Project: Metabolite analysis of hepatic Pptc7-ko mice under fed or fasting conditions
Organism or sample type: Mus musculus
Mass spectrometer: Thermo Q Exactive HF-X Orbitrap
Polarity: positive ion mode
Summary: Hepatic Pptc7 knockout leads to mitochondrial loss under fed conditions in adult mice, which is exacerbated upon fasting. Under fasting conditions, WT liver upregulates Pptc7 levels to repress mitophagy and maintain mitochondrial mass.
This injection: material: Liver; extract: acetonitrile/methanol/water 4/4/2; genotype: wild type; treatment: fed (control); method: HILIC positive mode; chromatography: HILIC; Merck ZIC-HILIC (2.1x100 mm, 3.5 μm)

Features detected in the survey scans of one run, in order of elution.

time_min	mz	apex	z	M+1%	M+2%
11.19	244.0944	3.0e6	1	8	-
11.19	304.1390	2.3e6	1	14	-
11.19	233.1495	1.2e6	1	8	-
11.19	134.0812	1.0e6	-	-	-
11.19	206.1386	5.9e5	-	-	-
11.19	532.2907	4.3e5	-	-	-
11.19	306.1294	3.9e5	1	28	-
11.20	332.1701	1.4e6	1	17	-
11.20	729.0451	4.8e5	-	-	-
11.20	905.0769	4.4e5	-	-	-
11.20	927.0579	3.2e5	-	-	-
11.21	268.0943	2.9e5	-	-	-
11.21	156.9637	2.6e5	-	-	-
11.22	603.0236	2.1e6	1	19	-
11.22	422.0358	1.4e6	-	-	-
11.22	581.0418	6.1e5	-	-	-
11.22	522.2029	3.6e5	-	-	-
11.23	162.0044	8.5e5	-	-	-
11.23	240.0898	5.0e5	-	-	-
11.23	378.1158	3.0e5	-	-	-
11.23	276.1439	2.7e5	-	-	-
11.24	102.0917	1.8e6	-	-	-
11.24	85.0289	4.3e5	-	-	-
11.26	450.0186	3.4e6	1	11	-
11.26	184.0944	2.8e6	-	-	-
11.26	103.0394	2.0e6	-	-	-
11.26	855.0659	1.5e6	1	18	-
11.26	877.0460	4.2e5	-	-	-
11.27	654.0610	8.8e5	-	-	-
11.27	776.0827	7.7e5	-	-	-
11.27	161.0647	5.6e5	-	-	-
11.27	292.1136	2.8e5	-	-	-
11.30	162.6192	1.3e6	-	-	-
11.30	161.6081	1.3e6	-	-	-
11.30	371.0359	9.4e5	-	-	-
11.30	262.1031	6.9e5	-	-	-
11.30	697.1013	5.7e5	-	-	-
11.30	543.0503	5.0e5	-	-	-
11.30	622.0316	3.6e5	-	-	-
11.31	521.0683	7.8e5	-	-	-
11.31	216.9849	4.9e5	-	-	-
11.31	244.1292	2.6e5	-	-	-
11.32	98.9847	2.3e6	-	-	-
11.32	140.0107	2.2e6	-	-	-
11.32	195.0030	1.6e6	-	-	-
11.32	345.0344	1.4e6	-	-	-
11.32	192.0501	1.1e6	-	-	-
11.32	388.9983	4.7e5	-	-	-
11.32	190.0476	3.3e5	-	-	-
11.32	356.0581	2.8e5	-	-	-
11.32	230.0956	2.7e5	-	-	-
11.33	746.0984	2.0e6	1	23	-
11.33	309.1292	7.5e5	-	-	-
11.33	288.2534	5.7e5	-	-	-
11.33	564.1106	5.0e5	-	-	-
11.33	284.0531	4.7e5	-	-	-
11.33	332.1568	4.1e5	-	-	-
11.33	367.0163	3.5e5	-	-	-
11.33	241.0947	3.0e5	-	-	-
11.34	130.0500	3.0e6	1	6	-
11.34	100.0874	1.7e6	-	-	-
11.34	332.1703	1.7e6	1	14	-
11.34	90.0555	1.6e6	-	-	-
11.34	203.1391	1.4e6	-	-	-
11.34	270.1100	8.7e5	-	-	-
11.34	84.0450	6.5e5	-	-	-
11.34	344.1339	5.6e5	-	-	-
11.34	643.0924	5.5e5	1	24	-
11.34	302.0633	4.6e5	-	-	-
11.34	392.1482	4.2e5	-	-	-
11.34	164.0919	3.9e5	-	-	-
11.34	294.0404	3.9e5	-	-	-
11.34	176.1032	3.7e5	-	-	-
11.34	171.0766	3.0e5	-	-	-
11.34	309.0947	2.8e5	-	-	-
11.35	160.0969	5.4e5	-	-	-
11.35	303.1549	3.7e5	-	-	-
11.36	606.0846	1.5e6	1	20	-
11.36	128.0708	1.1e6	-	-	-
11.36	444.0316	1.0e6	-	-	-
11.36	175.1077	7.8e5	-	-	-
11.36	766.5173	6.3e5	1	54	-
11.36	282.1004	6.3e5	-	-	-
11.36	212.0951	6.2e5	-	-	-
11.36	69.0342	5.8e5	-	-	-
11.36	127.0868	3.2e5	-	-	-
11.36	186.0875	3.1e5	-	-	-
11.36	161.6095	2.7e5	-	-	-
11.36	821.1403	2.4e5	-	-	-
11.37	431.1191	2.2e6	1	12	-
11.37	152.0706	1.8e6	1	12	-
11.37	320.1703	1.6e6	1	15	-
11.37	252.1076	1.2e6	-	-	-
11.37	721.5070	9.9e5	-	-	-
11.37	172.0715	8.9e5	-	-	-
11.37	453.1010	5.6e5	-	-	-
11.37	254.0188	5.6e5	-	-	-
11.37	422.0360	4.3e5	-	-	-
11.37	120.1022	4.3e5	-	-	-
11.37	473.2646	3.1e5	-	-	-
11.37	158.0805	2.7e5	-	-	-
11.37	217.0604	2.4e5	-	-	-
11.38	116.0709	1.1e6	-	-	-
11.38	148.0968	1.0e6	-	-	-
11.38	157.0743	7.1e5	-	-	-
11.38	274.1872	5.6e5	-	-	-
11.38	405.0095	5.3e5	-	-	-
11.38	108.0560	4.3e5	-	-	-
11.38	234.0971	3.4e5	-	-	-
11.38	184.0903	3.3e5	-	-	-
11.38	260.0269	3.2e5	-	-	-
11.38	178.1074	3.1e5	-	-	-
11.39	83.0610	3.2e6	1	5	-
11.39	276.1554	2.0e6	1	13	-
11.39	306.0754	1.4e6	1	10	5
11.39	288.1440	1.3e6	1	14	-
11.39	236.0952	6.0e5	-	-	-
11.40	655.1699	6.8e5	1	25	13
11.40	161.9774	4.2e5	-	-	-
11.40	150.1125	2.8e5	-	-	-
11.42	104.9927	6.7e5	-	-	-
11.42	108.0560	5.1e5	-	-	-
11.42	207.0876	4.4e5	-	-	-
11.42	397.1027	3.0e5	-	-	-
11.42	340.0804	2.6e5	-	-	-
11.44	376.1966	7.7e5	1	24	-
11.44	118.1229	5.6e5	-	-	-
11.44	722.5102	5.3e5	1	26	-
11.44	290.4793	5.0e5	-	-	-
11.44	129.1024	3.9e5	-	-	-
11.44	272.0174	3.8e5	-	-	-
11.44	368.1368	3.7e5	-	-	-
11.44	289.8365	3.6e5	-	-	-
11.44	664.1719	3.4e5	1	36	-
11.45	205.0529	1.3e6	1	7	-
11.45	145.0496	7.0e5	-	-	-
11.45	133.1060	6.8e5	-	-	-
11.45	266.1236	4.2e5	-	-	-
11.45	120.0810	3.6e5	-	-	-
11.45	85.0289	3.6e5	-	-	-
11.45	230.1135	3.5e5	-	-	-
11.45	112.0873	2.7e5	-	-	-
11.46	165.0509	1.7e6	1	10	16
11.46	111.0557	1.5e6	-	-	-
11.46	529.9874	1.1e6	1	10	-
11.46	144.9822	1.1e6	1	5	-
11.46	101.0714	6.2e5	-	-	-
11.46	304.1388	5.7e5	1	12	89
11.46	570.9991	5.0e5	-	-	-
11.46	140.0018	4.1e5	-	-	-
11.46	95.0609	3.2e5	-	-	-
11.46	206.0775	2.8e5	-	-	-
11.46	337.1240	2.7e5	-	-	-
11.46	551.9685	2.6e5	-	-	-
11.47	176.1281	2.3e6	1	8	-
11.48	132.0657	1.1e6	-	-	-
11.48	157.0608	7.8e5	1	8	-
11.48	708.5120	4.2e5	1	57	16
11.48	134.0813	3.6e5	-	-	-
11.48	249.0716	3.5e5	-	-	-
11.48	189.1597	2.7e5	-	-	-
11.49	114.0917	1.5e6	1	10	-
11.49	112.0509	9.9e5	-	-	-
11.49	346.0409	5.8e5	-	-	-
11.49	188.0917	4.1e5	-	-	-
11.49	219.0976	3.1e5	-	-	-
11.49	227.1138	2.8e5	-	-	-
11.50	324.0590	2.5e6	1	11	-
11.50	120.0478	6.7e5	-	-	-
11.50	74.0607	6.4e5	-	-	-
11.50	170.0813	4.9e5	-	-	-
11.50	366.1580	3.3e5	1	19	-
11.50	469.0503	3.2e5	-	-	-
11.51	86.0606	1.1e6	-	-	-
11.51	114.0553	6.5e5	-	-	-
11.51	108.0560	6.3e5	-	-	-
11.51	103.0871	5.4e5	-	-	-
11.51	107.0900	2.5e5	-	-	-
11.52	132.0657	1.9e6	1	6	-
11.52	74.0971	1.0e6	-	-	-
11.52	314.1233	9.7e5	1	15	-
11.52	116.1073	5.3e5	-	-	-
11.52	116.0709	5.2e5	-	-	-
11.52	92.0712	2.7e5	-	-	-
11.53	109.0288	6.7e5	-	-	-
11.53	243.0264	3.7e5	-	-	-
11.53	283.0188	3.4e5	-	-	-
11.54	146.9803	4.8e5	-	-	-
11.54	111.0920	3.1e5	-	-	-
11.54	160.1333	2.7e5	-	-	-
11.56	100.0874	3.0e6	-	-	-
11.56	172.0716	1.7e6	1	7	-
11.56	105.0428	1.3e6	1	5	-
11.56	96.0449	2.5e5	-	-	-
11.57	252.1440	6.4e5	1	12	-
11.57	225.2073	6.2e5	-	-	-
11.57	685.4358	3.6e5	1	43	-
11.57	222.0050	2.8e5	-	-	-
11.58	219.0053	2.1e6	1	10	-
11.58	237.0158	1.6e6	1	7	-
